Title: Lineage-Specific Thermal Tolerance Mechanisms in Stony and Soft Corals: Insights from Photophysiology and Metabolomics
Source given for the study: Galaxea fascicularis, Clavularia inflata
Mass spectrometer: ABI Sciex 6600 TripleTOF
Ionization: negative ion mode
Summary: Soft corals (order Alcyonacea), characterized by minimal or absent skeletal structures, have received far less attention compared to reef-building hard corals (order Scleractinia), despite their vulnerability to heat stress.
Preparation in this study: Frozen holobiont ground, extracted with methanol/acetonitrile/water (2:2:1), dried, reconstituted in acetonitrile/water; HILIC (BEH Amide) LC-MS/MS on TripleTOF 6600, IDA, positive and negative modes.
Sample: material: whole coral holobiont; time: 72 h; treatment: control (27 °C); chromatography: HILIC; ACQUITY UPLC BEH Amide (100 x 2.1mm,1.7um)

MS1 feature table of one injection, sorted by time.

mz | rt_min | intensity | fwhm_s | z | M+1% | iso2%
369.133 | 0.57 | 1.1e7 | 3 | - | - | -
577.179 | 0.57 | 9.8e6 | 2 | - | - | -
253.072 | 0.57 | 7.9e6 | 3 | - | - | -
518.240 | 0.57 | 7.8e6 | 3 | - | - | -
210.041 | 0.57 | 7.4e6 | 10 | - | - | -
151.015 | 0.57 | 6.9e6 | 3 | - | - | -
218.094 | 0.57 | 6.3e6 | 4 | - | - | -
365.200 | 0.57 | 6.0e6 | 3 | - | - | -
697.298 | 0.57 | 5.1e6 | 4 | - | - | -
291.062 | 0.57 | 4.6e6 | 4 | - | - | -
225.052 | 0.57 | 4.6e6 | 9 | - | - | -
128.035 | 0.57 | 3.6e6 | 7 | - | - | -
208.062 | 0.58 | 1.3e7 | 4 | - | - | -
171.012 | 0.58 | 1.2e7 | 6 | - | - | -
252.099 | 0.58 | 1.1e7 | 3 | - | - | -
197.057 | 0.58 | 1.0e7 | 3 | - | - | -
452.131 | 0.58 | 9.6e6 | 5 | - | - | -
263.068 | 0.58 | 9.6e6 | 3 | - | - | -
112.972 | 0.58 | 7.5e6 | 3 | - | - | -
161.036 | 0.58 | 7.3e6 | 9 | - | - | -
239.031 | 0.58 | 7.2e6 | 3 | - | - | -
328.061 | 0.58 | 7.0e6 | 5 | - | - | -
338.088 | 0.58 | 6.8e6 | 3 | - | - | -
207.078 | 0.58 | 6.7e6 | 2 | - | - | -
174.020 | 0.58 | 6.6e6 | 6 | - | - | -
199.073 | 0.58 | 6.3e6 | 5 | - | - | -
203.046 | 0.58 | 5.7e6 | 6 | - | - | -
190.051 | 0.58 | 5.6e6 | 7 | - | - | -
118.030 | 0.58 | 5.2e6 | 9 | - | - | -
271.072 | 0.58 | 5.1e6 | 5 | - | - | -
309.110 | 0.58 | 5.0e6 | 5 | - | - | -
168.067 | 0.58 | 4.8e6 | 3 | - | - | -
176.035 | 0.58 | 4.8e6 | 4 | - | - | -
290.078 | 0.58 | 4.6e6 | 9 | - | - | -
162.020 | 0.58 | 3.7e6 | 3 | - | - | -
161.994 | 0.58 | 2.1e6 | 3 | - | - | -
211.072 | 0.60 | 1.2e7 | 4 | - | - | -
256.083 | 0.60 | 1.1e7 | 4 | - | - | -
249.052 | 0.60 | 1.0e7 | 11 | - | - | -
232.062 | 0.60 | 7.8e6 | 5 | - | - | -
